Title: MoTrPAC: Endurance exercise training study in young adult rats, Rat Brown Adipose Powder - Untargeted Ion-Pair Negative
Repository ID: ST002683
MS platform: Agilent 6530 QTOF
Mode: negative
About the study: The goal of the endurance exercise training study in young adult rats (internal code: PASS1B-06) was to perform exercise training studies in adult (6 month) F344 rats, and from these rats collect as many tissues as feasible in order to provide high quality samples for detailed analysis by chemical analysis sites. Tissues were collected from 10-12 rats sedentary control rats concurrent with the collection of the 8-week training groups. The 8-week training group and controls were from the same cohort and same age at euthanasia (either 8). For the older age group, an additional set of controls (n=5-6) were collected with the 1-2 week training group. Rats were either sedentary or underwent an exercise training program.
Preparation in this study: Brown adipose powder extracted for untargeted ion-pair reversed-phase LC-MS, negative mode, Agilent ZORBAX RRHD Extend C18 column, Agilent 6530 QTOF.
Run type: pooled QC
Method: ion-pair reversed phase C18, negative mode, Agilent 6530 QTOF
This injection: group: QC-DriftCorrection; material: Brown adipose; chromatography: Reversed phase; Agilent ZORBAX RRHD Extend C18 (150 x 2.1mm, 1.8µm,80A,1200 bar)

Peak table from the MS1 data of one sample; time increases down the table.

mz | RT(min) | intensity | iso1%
800.144 | 11.23 | 1.1e4 | 32
100.934 | 11.23 | 8.3e3 | -
395.149 | 11.23 | 5.1e3 | 30
194.989 | 11.23 | 5.0e3 | -
823.119 | 11.23 | 3.4e3 | 29
241.011 | 11.23 | 3.3e3 | -
571.853 | 11.23 | 3.2e3 | -
822.127 | 11.23 | 2.5e3 | -
486.876 | 11.23 | 2.5e3 | -
63.993 | 11.24 | 6.7e3 | -
951.134 | 11.24 | 6.4e3 | 60
1042.220 | 11.24 | 4.6e3 | 50
945.133 | 11.24 | 2.9e3 | 39
656.832 | 11.24 | 2.5e3 | -
1146.068 | 11.26 | 6.3e3 | 48
62.988 | 11.26 | 3.3e3 | -
1159.102 | 11.28 | 7.6e3 | 35
1138.123 | 11.28 | 6.0e3 | 43
561.540 | 11.28 | 3.6e3 | 57
126.989 | 11.28 | 3.6e3 | -
125.984 | 11.28 | 2.2e3 | -
1097.631 | 11.29 | 6.2e3 | 77
226.995 | 11.29 | 4.9e3 | -
1108.623 | 11.29 | 2.4e3 | 215
112.986 | 11.29 | 2.1e3 | -
563.044 | 11.29 | 2.1e3 | 44
1072.678 | 11.31 | 9.4e3 | -
546.076 | 11.31 | 8.2e3 | 38
1104.147 | 11.33 | 4.6e3 | 94
1115.640 | 11.33 | 2.8e3 | -
1131.104 | 11.33 | 2.6e3 | 54
59.014 | 11.36 | 1.1e4 | -
940.621 | 11.36 | 7.8e3 | 66
1014.151 | 11.36 | 6.4e3 | 34
951.612 | 11.36 | 4.3e3 | 38
1036.133 | 11.36 | 2.6e3 | 34
889.027 | 11.36 | 2.4e3 | -
999.317 | 11.38 | 4.3e3 | 46
382.549 | 11.38 | 4.1e3 | -
867.045 | 11.38 | 3.4e3 | -
814.088 | 11.38 | 2.6e3 | -
952.115 | 11.38 | 2.2e3 | 77
852.140 | 11.39 | 7.6e3 | 41
1182.632 | 11.39 | 5.1e3 | 105
1171.642 | 11.39 | 4.9e3 | 53
886.060 | 11.39 | 2.3e3 | -
798.093 | 11.39 | 2.2e3 | -
1193.624 | 11.41 | 4.1e3 | 106
1084.294 | 11.41 | 2.4e3 | 39
799.081 | 11.41 | 2.3e3 | 58
1064.999 | 11.43 | 6.0e3 | 38
1149.976 | 11.44 | 4.6e3 | 43
549.169 | 11.46 | 3.3e3 | 39
415.210 | 11.46 | 2.3e3 | -
399.322 | 11.48 | 7.4e3 | 20
402.297 | 11.48 | 5.7e3 | 29
634.928 | 11.48 | 2.9e3 | -
339.302 | 11.48 | 2.7e3 | -
937.058 | 11.49 | 8.1e3 | 29
852.091 | 11.49 | 7.4e3 | 37
915.076 | 11.49 | 6.8e3 | 41
1022.035 | 11.49 | 5.3e3 | 35
1107.014 | 11.49 | 3.8e3 | 32
116.928 | 11.49 | 3.5e3 | -
432.181 | 11.51 | 3.4e3 | 34
1191.990 | 11.51 | 2.4e3 | 51
1055.346 | 11.53 | 3.4e3 | 59
369.240 | 11.53 | 2.5e3 | -
366.265 | 11.54 | 1.0e4 | 24
882.080 | 11.56 | 2.2e3 | -
637.285 | 11.58 | 2.2e3 | 46
804.884 | 11.58 | 2.1e3 | -
818.011 | 11.59 | 6.8e3 | 31
866.157 | 11.59 | 5.3e3 | 36
818.513 | 11.59 | 3.3e3 | 63
719.907 | 11.59 | 2.5e3 | -
1144.169 | 11.64 | 7.2e3 | 30
560.591 | 11.64 | 3.7e3 | 42
1166.151 | 11.64 | 3.2e3 | 46
343.260 | 11.66 | 2.7e3 | 24
477.184 | 11.68 | 6.7e3 | 16
168.990 | 11.68 | 5.7e3 | -
316.921 | 11.71 | 7.2e3 | -
305.023 | 11.71 | 2.1e3 | -
784.149 | 11.74 | 9.5e3 | 33
357.311 | 11.74 | 3.3e3 | -
259.001 | 11.74 | 2.3e3 | -
1104.177 | 11.74 | 2.2e3 | 39
201.023 | 11.78 | 9.6e3 | -
756.183 | 11.78 | 3.2e3 | 42
485.335 | 11.81 | 2.5e3 | -
725.117 | 11.83 | 7.6e3 | 69
822.134 | 11.83 | 4.0e3 | 43
180.990 | 11.89 | 3.0e3 | -
244.987 | 11.91 | 5.0e3 | -
343.261 | 11.96 | 4.6e3 | 25
741.809 | 11.97 | 6.7e3 | -
1166.699 | 12.01 | 2.8e3 | -
996.743 | 12.02 | 4.4e3 | 19
357.313 | 12.02 | 4.1e3 | 18
880.174 | 12.02 | 2.5e3 | 38
911.765 | 12.04 | 4.9e3 | -
1081.721 | 12.04 | 3.2e3 | -
486.876 | 12.06 | 8.0e3 | -
571.854 | 12.06 | 7.7e3 | -
401.899 | 12.06 | 6.4e3 | -
826.787 | 12.06 | 5.2e3 | -
432.272 | 12.11 | 7.6e3 | 29
656.832 | 12.11 | 6.7e3 | -
141.017 | 12.14 | 3.1e3 | -
1160.680 | 12.14 | 2.1e3 | -
858.131 | 12.16 | 6.6e3 | 39
465.989 | 12.16 | 3.0e3 | -
387.026 | 12.16 | 2.1e3 | -
299.007 | 12.17 | 6.4e3 | 12
383.986 | 12.17 | 4.0e3 | -
463.015 | 12.17 | 3.8e3 | -
143.992 | 12.17 | 2.7e3 | -
381.011 | 12.19 | 5.5e3 | 17
374.994 | 12.19 | 3.8e3 | -
301.982 | 12.19 | 3.2e3 | -
644.798 | 12.19 | 3.0e3 | -
984.708 | 12.19 | 2.8e3 | -
377.968 | 12.19 | 2.6e3 | -
222.953 | 12.21 | 4.5e3 | -
456.999 | 12.21 | 3.0e3 | -
474.842 | 12.21 | 2.1e3 | -
219.979 | 12.22 | 7.2e3 | -
310.905 | 12.22 | 6.2e3 | -
480.860 | 12.22 | 4.0e3 | -
729.775 | 12.22 | 2.9e3 | -
559.820 | 12.22 | 2.8e3 | -
395.882 | 12.24 | 7.1e3 | -
389.241 | 12.24 | 3.6e3 | 30
899.729 | 12.24 | 2.2e3 | -
814.753 | 12.26 | 2.3e3 | -
848.149 | 12.27 | 2.6e3 | 30
735.792 | 12.29 | 4.4e3 | -
430.329 | 12.29 | 4.4e3 | 24
463.021 | 12.29 | 2.7e3 | 33
565.837 | 12.31 | 4.9e3 | -
386.230 | 12.31 | 2.1e3 | -
905.747 | 12.36 | 3.9e3 | -
210.150 | 12.37 | 5.2e3 | -
650.815 | 12.37 | 4.8e3 | -
820.769 | 12.37 | 4.0e3 | -
408.057 | 12.37 | 3.3e3 | -
343.260 | 12.37 | 2.2e3 | -
1075.702 | 12.39 | 2.9e3 | -
990.724 | 12.39 | 2.8e3 | -
311.124 | 12.39 | 2.3e3 | -
499.015 | 12.42 | 2.5e3 | -
414.261 | 12.46 | 9.1e3 | 25
924.127 | 12.46 | 3.7e3 | -
1009.104 | 12.46 | 3.1e3 | 25
748.154 | 12.46 | 2.3e3 | -
1094.081 | 12.46 | 2.2e3 | -
872.146 | 12.47 | 3.5e3 | 28
405.230 | 12.49 | 2.5e3 | -
497.031 | 12.52 | 2.2e3 | -
294.985 | 12.59 | 2.6e3 | -
455.021 | 12.61 | 3.0e3 | -
595.025 | 12.61 | 2.2e3 | -
531.024 | 12.62 | 2.2e3 | -
391.005 | 12.62 | 2.2e3 | -
435.011 | 12.62 | 2.1e3 | -
557.030 | 12.62 | 2.1e3 | -
597.247 | 12.64 | 5.3e3 | 31
510.253 | 12.64 | 3.4e3 | -
599.261 | 12.64 | 3.3e3 | 35
760.479 | 12.64 | 3.1e3 | 54
682.223 | 12.64 | 2.2e3 | -
421.015 | 12.64 | 2.2e3 | -
454.051 | 12.66 | 2.6e3 | -
484.375 | 12.66 | 2.5e3 | -
447.023 | 12.66 | 2.1e3 | -
373.014 | 12.69 | 2.1e3 | -
525.282 | 12.71 | 2.1e3 | 42
515.026 | 12.76 | 2.7e3 | -
387.023 | 12.76 | 2.4e3 | -
593.037 | 12.76 | 2.2e3 | -
511.023 | 12.76 | 2.2e3 | -
405.016 | 12.77 | 2.4e3 | -
451.023 | 12.77 | 2.4e3 | -
589.041 | 12.77 | 2.3e3 | -
499.016 | 12.79 | 2.6e3 | -
505.026 | 12.79 | 2.2e3 | -
437.022 | 12.82 | 2.9e3 | -
531.025 | 12.82 | 2.8e3 | -
573.040 | 12.82 | 2.5e3 | 57
475.024 | 12.82 | 2.4e3 | -
403.011 | 12.82 | 2.2e3 | -
727.035 | 12.82 | 2.1e3 | -
864.181 | 12.84 | 1.1e4 | 36
886.162 | 12.84 | 3.6e3 | -
423.011 | 12.84 | 2.7e3 | -
503.025 | 12.84 | 2.5e3 | -
326.995 | 12.84 | 2.3e3 | -
615.037 | 12.84 | 2.1e3 | -
597.028 | 12.86 | 2.5e3 | -
391.005 | 12.86 | 2.5e3 | -
651.028 | 12.86 | 2.2e3 | -
481.026 | 12.87 | 2.7e3 | -
469.027 | 12.89 | 4.1e3 | -
535.029 | 12.89 | 2.8e3 | -
547.031 | 12.89 | 2.7e3 | -
613.024 | 12.89 | 2.7e3 | -
491.021 | 12.89 | 2.7e3 | -
625.028 | 12.89 | 2.4e3 | -
501.027 | 12.91 | 3.2e3 | -
623.039 | 12.91 | 2.5e3 | -
400.246 | 12.91 | 2.2e3 | -
655.040 | 12.94 | 2.6e3 | -
667.034 | 12.94 | 2.4e3 | -
451.019 | 12.94 | 2.3e3 | -
487.020 | 12.96 | 4.2e3 | 23
511.032 | 12.96 | 2.8e3 | -
637.037 | 12.96 | 2.7e3 | -
493.026 | 12.96 | 2.6e3 | -
693.028 | 12.96 | 2.6e3 | -
719.035 | 12.96 | 2.2e3 | -
495.028 | 12.97 | 2.7e3 | -
449.018 | 12.97 | 2.6e3 | -
507.030 | 12.97 | 2.4e3 | -
735.033 | 12.97 | 2.4e3 | -
461.022 | 12.99 | 2.7e3 | -
541.034 | 12.99 | 2.6e3 | -
558.328 | 13.01 | 6.5e3 | 44
428.277 | 13.01 | 3.2e3 | -
585.034 | 13.01 | 3.2e3 | -
555.354 | 13.01 | 2.7e3 | -
617.040 | 13.01 | 2.6e3 | 53
938.142 | 13.01 | 2.2e3 | -
1023.116 | 13.01 | 2.1e3 | -
545.029 | 13.02 | 3.3e3 | -
479.026 | 13.02 | 3.0e3 | -
521.028 | 13.04 | 2.6e3 | -
435.010 | 13.04 | 2.4e3 | -
767.049 | 13.04 | 2.2e3 | -
465.019 | 13.06 | 3.1e3 | -
513.025 | 13.06 | 3.1e3 | -
481.020 | 13.06 | 2.6e3 | -
459.015 | 13.06 | 2.4e3 | -
519.023 | 13.07 | 4.3e3 | -
515.024 | 13.07 | 4.0e3 | 47
455.015 | 13.07 | 4.0e3 | -
511.020 | 13.07 | 3.3e3 | -
635.031 | 13.07 | 3.1e3 | -
433.010 | 13.07 | 2.7e3 | -
467.018 | 13.07 | 2.6e3 | -
603.033 | 13.09 | 3.4e3 | -
525.029 | 13.09 | 3.2e3 | 42
469.020 | 13.09 | 3.1e3 | -
447.018 | 13.09 | 2.9e3 | -
453.015 | 13.09 | 2.8e3 | -
594.034 | 13.09 | 2.6e3 | -
227.129 | 13.09 | 2.1e3 | -
419.014 | 13.09 | 2.1e3 | -
143.108 | 13.11 | 5.2e3 | -
401.338 | 13.11 | 4.0e3 | 28
551.032 | 13.11 | 3.8e3 | -
539.024 | 13.11 | 3.6e3 | -
533.028 | 13.11 | 3.4e3 | -
441.007 | 13.11 | 3.1e3 | -
501.020 | 13.11 | 3.1e3 | -
332.183 | 13.11 | 2.9e3 | -
763.036 | 13.11 | 2.9e3 | -
678.033 | 13.11 | 2.1e3 | -
251.096 | 13.12 | 7.8e3 | -
385.271 | 13.12 | 5.0e3 | -
473.011 | 13.12 | 3.5e3 | -
496.276 | 13.12 | 3.3e3 | -
514.023 | 13.12 | 2.1e3 | -
695.025 | 13.14 | 4.6e3 | -
505.015 | 13.14 | 4.2e3 | 44
719.046 | 13.14 | 3.5e3 | -
498.289 | 13.16 | 4.8e3 | -
547.018 | 13.16 | 3.9e3 | -
671.036 | 13.16 | 3.7e3 | -
525.021 | 13.16 | 3.5e3 | -
635.040 | 13.16 | 3.4e3 | -
553.025 | 13.16 | 3.3e3 | -
589.035 | 13.16 | 3.1e3 | -
461.015 | 13.16 | 2.5e3 | -
378.154 | 13.17 | 4.7e3 | -
575.033 | 13.17 | 3.3e3 | -
571.028 | 13.17 | 2.6e3 | -
610.035 | 13.17 | 2.4e3 | -
497.024 | 13.19 | 3.5e3 | -
483.022 | 13.19 | 3.2e3 | -
375.180 | 13.19 | 3.0e3 | -
515.024 | 13.21 | 3.6e3 | -
517.022 | 13.21 | 3.1e3 | -
479.014 | 13.21 | 2.8e3 | -
463.012 | 13.21 | 2.3e3 | -
437.013 | 13.21 | 2.3e3 | -
577.032 | 13.22 | 4.0e3 | -
471.012 | 13.22 | 3.0e3 | -
491.014 | 13.22 | 2.8e3 | -
453.012 | 13.22 | 2.6e3 | -
595.024 | 13.24 | 4.8e3 | -
657.041 | 13.24 | 4.6e3 | -
503.017 | 13.24 | 3.0e3 | -
483.009 | 13.24 | 3.0e3 | -
489.012 | 13.24 | 2.8e3 | -
576.031 | 13.24 | 2.3e3 | -
535.020 | 13.26 | 3.6e3 | -
495.017 | 13.26 | 2.7e3 | -
481.014 | 13.26 | 2.6e3 | -
451.005 | 13.26 | 2.5e3 | -
546.032 | 13.26 | 2.4e3 | -
459.008 | 13.26 | 2.3e3 | -
536.014 | 13.26 | 2.3e3 | -
484.255 | 13.26 | 2.2e3 | -
391.002 | 13.26 | 2.2e3 | -
605.030 | 13.27 | 4.9e3 | -
565.029 | 13.27 | 4.2e3 | -
531.024 | 13.27 | 4.0e3 | -
608.031 | 13.27 | 2.6e3 | -
445.011 | 13.27 | 2.5e3 | -
875.055 | 13.27 | 2.4e3 | -
616.041 | 13.27 | 2.4e3 | -
588.026 | 13.27 | 2.4e3 | -
641.035 | 13.29 | 4.5e3 | 60
561.029 | 13.29 | 4.0e3 | 54
650.031 | 13.29 | 2.4e3 | -
640.043 | 13.29 | 2.4e3 | -
457.013 | 13.29 | 2.4e3 | -
618.030 | 13.29 | 2.3e3 | -
603.024 | 13.31 | 4.7e3 | -
629.034 | 13.31 | 4.6e3 | -
575.024 | 13.31 | 4.1e3 | -
936.236 | 13.31 | 2.8e3 | -
570.028 | 13.31 | 2.4e3 | -
537.018 | 13.32 | 5.1e3 | 39
914.196 | 13.32 | 4.6e3 | 41
589.022 | 13.32 | 4.5e3 | -
609.035 | 13.32 | 4.1e3 | 51
857.050 | 13.32 | 2.8e3 | -
439.013 | 13.32 | 2.5e3 | -
585.026 | 13.34 | 3.8e3 | -
557.027 | 13.34 | 3.7e3 | -
843.054 | 13.34 | 3.3e3 | -
662.032 | 13.34 | 3.2e3 | -
624.037 | 13.34 | 2.7e3 | -
877.062 | 13.34 | 2.6e3 | -
722.043 | 13.34 | 2.3e3 | -
574.024 | 13.34 | 2.3e3 | -
714.033 | 13.34 | 2.3e3 | -
431.009 | 13.34 | 2.2e3 | -
895.061 | 13.34 | 2.1e3 | -
599.025 | 13.36 | 5.5e3 | -
659.036 | 13.36 | 5.2e3 | -
551.025 | 13.36 | 4.4e3 | 49
621.032 | 13.36 | 4.0e3 | -
783.051 | 13.36 | 3.7e3 | -
511.011 | 13.36 | 3.2e3 | -
865.051 | 13.36 | 2.6e3 | -
640.030 | 13.36 | 2.3e3 | -
826.036 | 13.36 | 2.3e3 | -
657.034 | 13.37 | 5.5e3 | -
625.030 | 13.37 | 5.2e3 | -
643.036 | 13.37 | 4.8e3 | -
679.037 | 13.37 | 4.7e3 | -
591.031 | 13.37 | 4.4e3 | 50
549.018 | 13.37 | 4.3e3 | -
533.011 | 13.37 | 4.2e3 | -
491.004 | 13.37 | 3.9e3 | -
827.047 | 13.37 | 3.7e3 | -
529.018 | 13.37 | 3.4e3 | -
630.033 | 13.37 | 3.3e3 | -
859.054 | 13.37 | 2.8e3 | -
475.012 | 13.37 | 2.8e3 | -
477.013 | 13.37 | 2.6e3 | -
584.028 | 13.37 | 2.5e3 | -
604.036 | 13.37 | 2.3e3 | -
754.044 | 13.37 | 2.3e3 | -
555.016 | 13.39 | 5.4e3 | -
577.020 | 13.39 | 4.0e3 | -
545.020 | 13.39 | 3.7e3 | -
485.014 | 13.39 | 3.2e3 | -
499.018 | 13.39 | 3.1e3 | -
602.032 | 13.39 | 2.6e3 | -
636.043 | 13.39 | 2.1e3 | -
909.060 | 13.39 | 2.1e3 | -
652.036 | 13.41 | 3.1e3 | -
487.011 | 13.41 | 3.0e3 | -
883.063 | 13.41 | 2.7e3 | 45
471.007 | 13.41 | 2.6e3 | -
617.021 | 13.42 | 4.6e3 | -
837.053 | 13.42 | 3.8e3 | -
869.061 | 13.42 | 3.3e3 | -
439.005 | 13.42 | 2.4e3 | -
623.026 | 13.44 | 5.2e3 | 54
739.037 | 13.44 | 5.1e3 | -
449.150 | 13.44 | 3.1e3 | -
845.052 | 13.44 | 3.1e3 | -
863.057 | 13.44 | 3.0e3 | -
857.060 | 13.44 | 2.9e3 | 51
600.029 | 13.44 | 2.6e3 | -
